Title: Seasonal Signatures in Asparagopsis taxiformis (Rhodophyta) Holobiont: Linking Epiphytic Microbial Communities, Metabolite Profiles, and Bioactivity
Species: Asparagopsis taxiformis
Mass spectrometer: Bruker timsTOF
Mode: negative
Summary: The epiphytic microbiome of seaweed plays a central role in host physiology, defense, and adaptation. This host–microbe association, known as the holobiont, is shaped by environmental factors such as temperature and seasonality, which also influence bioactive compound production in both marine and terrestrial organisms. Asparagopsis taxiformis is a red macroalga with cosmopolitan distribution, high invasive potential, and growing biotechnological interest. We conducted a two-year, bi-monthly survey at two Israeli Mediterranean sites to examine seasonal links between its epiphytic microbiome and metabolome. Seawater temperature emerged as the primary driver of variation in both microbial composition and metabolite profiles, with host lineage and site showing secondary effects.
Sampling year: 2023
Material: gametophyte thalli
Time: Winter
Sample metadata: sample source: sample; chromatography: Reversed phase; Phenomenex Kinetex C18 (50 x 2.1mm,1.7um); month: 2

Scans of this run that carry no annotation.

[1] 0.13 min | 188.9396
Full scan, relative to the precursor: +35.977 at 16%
mass/charge: 126.9042
rel. int.: 10000

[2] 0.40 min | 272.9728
mass/charge: 106.9805; 124.9914
rel. int.: 836; 10000

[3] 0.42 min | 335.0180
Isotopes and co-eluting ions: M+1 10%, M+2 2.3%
mass/charge: 124.9895; 136.8770
rel. int.: 10000; 9536

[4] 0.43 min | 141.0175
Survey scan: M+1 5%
mass/charge: 140.8732
rel. int.: 10000

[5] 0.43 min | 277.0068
mass/charge: 138.9698; 261.9842; 277.0069
rel. int.: 4805; 10000; 4351

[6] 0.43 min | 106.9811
mass/charge: 106.9812
rel. int.: 10000

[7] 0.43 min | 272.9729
mass/charge: 124.9916; 126.9059
rel. int.: 10000; 2922

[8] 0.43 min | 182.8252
mass/charge: 106.9786; 124.9913; 182.8240
rel. int.: 563; 10000; 2954

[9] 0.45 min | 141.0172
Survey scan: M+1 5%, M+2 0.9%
mass/charge: 140.8736
rel. int.: 10000

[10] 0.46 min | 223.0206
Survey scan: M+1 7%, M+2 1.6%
mass/charge: 141.0173
rel. int.: 10000

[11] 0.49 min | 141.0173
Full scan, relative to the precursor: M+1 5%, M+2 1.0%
mass/charge: 140.8721
rel. int.: 10000

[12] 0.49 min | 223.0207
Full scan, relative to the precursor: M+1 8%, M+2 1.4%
mass/charge: 140.8734; 141.0188
rel. int.: 3743; 10000

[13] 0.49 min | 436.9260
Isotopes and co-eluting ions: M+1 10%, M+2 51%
mass/charge: 102.9561; 119.0360; 124.0077; 124.9918; 126.0023; 126.9040; 138.8769; 180.8259; 181.9655; 182.8254; 182.9505; 184.8228; 184.8641; 184.9477; 200.8934; 216.8314; 253.0940; 355.0020
rel. int.: 645; 402; 1123; 10000; 501; 781; 539; 1677; 706; 8223; 4697; 2322; 1002; 1305; 486; 425; 516; 599

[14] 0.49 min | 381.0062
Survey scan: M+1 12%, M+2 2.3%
mass/charge: 124.9918; 126.9052
rel. int.: 427; 10000

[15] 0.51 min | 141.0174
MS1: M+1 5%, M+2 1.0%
mass/charge: 140.8744
rel. int.: 10000

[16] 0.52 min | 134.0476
mass/charge: 107.0354; 134.0478
rel. int.: 6665; 10000

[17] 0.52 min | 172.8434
mass/charge: 101.0254; 115.0781; 126.8949; 126.9036; 128.8927; 129.9000; 130.8901; 170.8472; 170.8840; 171.0100; 172.8441
rel. int.: 1823; 938; 9116; 1146; 10000; 1510; 886; 5312; 1302; 1406; 8384

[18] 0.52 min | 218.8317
mass/charge: 126.9053; 172.8434; 174.8414
rel. int.: 3884; 10000; 6538

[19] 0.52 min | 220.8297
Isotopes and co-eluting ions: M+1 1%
mass/charge: 126.9053; 175.8442; 220.8297
rel. int.: 10000; 411; 677

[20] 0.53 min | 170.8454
mass/charge: 106.9820; 126.8954; 128.8679; 128.8930; 134.0472; 153.0135; 154.9638; 170.8444
rel. int.: 1078; 10000; 1021; 6240; 3733; 962; 1050; 5308

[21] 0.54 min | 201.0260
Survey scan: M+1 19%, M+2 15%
mass/charge: 157.0389
rel. int.: 10000

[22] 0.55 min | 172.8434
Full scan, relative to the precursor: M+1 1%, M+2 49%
mass/charge: 128.8923; 172.8415
rel. int.: 7549; 10000

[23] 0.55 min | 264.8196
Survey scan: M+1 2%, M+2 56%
mass/charge: 126.9055; 220.8297
rel. int.: 10000; 4863

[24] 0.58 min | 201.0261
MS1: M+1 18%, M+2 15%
mass/charge: 157.0356
rel. int.: 10000

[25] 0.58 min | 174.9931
mass/charge: 174.8414
rel. int.: 10000

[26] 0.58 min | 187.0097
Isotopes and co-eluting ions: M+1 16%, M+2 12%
mass/charge: 126.9055; 141.0050; 143.0203; 146.9722
rel. int.: 5796; 6523; 10000; 6230

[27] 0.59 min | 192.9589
mass/charge: 124.9919; 139.0935
rel. int.: 9556; 10000

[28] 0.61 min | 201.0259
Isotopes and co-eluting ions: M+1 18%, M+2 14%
mass/charge: 113.0471; 157.0362; 158.0322
rel. int.: 7847; 10000; 5693

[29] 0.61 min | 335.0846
mass/charge: 101.0018; 119.0364; 141.0050; 192.9606; 253.0943
rel. int.: 3669; 9082; 10000; 3394; 6514

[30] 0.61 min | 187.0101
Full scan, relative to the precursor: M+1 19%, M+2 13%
mass/charge: 159.0144
rel. int.: 10000

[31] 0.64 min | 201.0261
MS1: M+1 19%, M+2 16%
mass/charge: 157.0363; 158.0423; 174.9943
rel. int.: 10000; 5000; 5439

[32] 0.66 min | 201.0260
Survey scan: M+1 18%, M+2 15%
mass/charge: 113.0468; 157.0361
rel. int.: 4570; 10000

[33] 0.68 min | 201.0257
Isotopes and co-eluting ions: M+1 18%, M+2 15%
mass/charge: 157.0361
rel. int.: 10000

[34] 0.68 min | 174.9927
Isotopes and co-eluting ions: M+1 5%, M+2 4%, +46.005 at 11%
mass/charge: 132.9820
rel. int.: 10000

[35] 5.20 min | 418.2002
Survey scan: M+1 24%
mass/charge: 190.0995; 310.8780; 330.8700; 348.1017; 418.2038
rel. int.: 9121; 7471; 4285; 4065; 10000

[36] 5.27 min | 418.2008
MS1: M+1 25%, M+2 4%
mass/charge: 148.0653; 163.0890; 252.0945; 310.8787; 418.1962
rel. int.: 6025; 5640; 5259; 5127; 10000

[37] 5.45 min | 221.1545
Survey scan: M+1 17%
mass/charge: 220.1479; 221.1548
rel. int.: 3662; 10000

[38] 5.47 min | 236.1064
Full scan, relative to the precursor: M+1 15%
mass/charge: 193.1247; 218.0941
rel. int.: 10000; 7754

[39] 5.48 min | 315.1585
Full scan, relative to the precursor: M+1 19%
mass/charge: 220.1502
rel. int.: 10000

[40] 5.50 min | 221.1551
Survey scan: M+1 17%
mass/charge: 156.9419; 182.9235; 221.1579
rel. int.: 6455; 6201; 10000

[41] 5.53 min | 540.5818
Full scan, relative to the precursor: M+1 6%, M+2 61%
mass/charge: 212.2136; 220.1488
rel. int.: 10000; 8052

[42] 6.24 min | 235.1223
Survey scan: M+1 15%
mass/charge: 177.0913; 204.0745; 217.0859; 235.1229
rel. int.: 10000; 2388; 3354; 2903

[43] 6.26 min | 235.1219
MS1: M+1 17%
mass/charge: 177.0924; 178.0946; 235.1203
rel. int.: 7871; 1901; 10000

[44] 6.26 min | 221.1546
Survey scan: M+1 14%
mass/charge: 221.1552
rel. int.: 10000

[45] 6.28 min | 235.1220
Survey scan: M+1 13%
mass/charge: 177.0912; 178.0981; 207.1407; 217.0813; 218.0945; 235.1208
rel. int.: 10000; 2703; 3242; 1689; 1351; 3242

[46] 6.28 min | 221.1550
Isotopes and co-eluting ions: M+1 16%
mass/charge: 116.9500; 156.9427; 182.9259; 221.1538
rel. int.: 1793; 1659; 1793; 10000

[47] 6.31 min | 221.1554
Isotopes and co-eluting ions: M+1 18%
mass/charge: 182.9243; 221.1538
rel. int.: 4951; 10000

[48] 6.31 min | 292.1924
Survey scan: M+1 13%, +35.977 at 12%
mass/charge: 177.0934; 220.1452; 221.1530; 235.1215
rel. int.: 1626; 1035; 2661; 10000

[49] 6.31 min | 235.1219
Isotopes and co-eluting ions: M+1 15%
mass/charge: 148.0517; 177.0921; 218.0975; 235.1228
rel. int.: 2812; 10000; 1979; 2344

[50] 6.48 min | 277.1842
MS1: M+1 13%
mass/charge: 277.1837
rel. int.: 10000

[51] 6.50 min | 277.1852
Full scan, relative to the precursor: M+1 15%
mass/charge: 277.1840
rel. int.: 10000
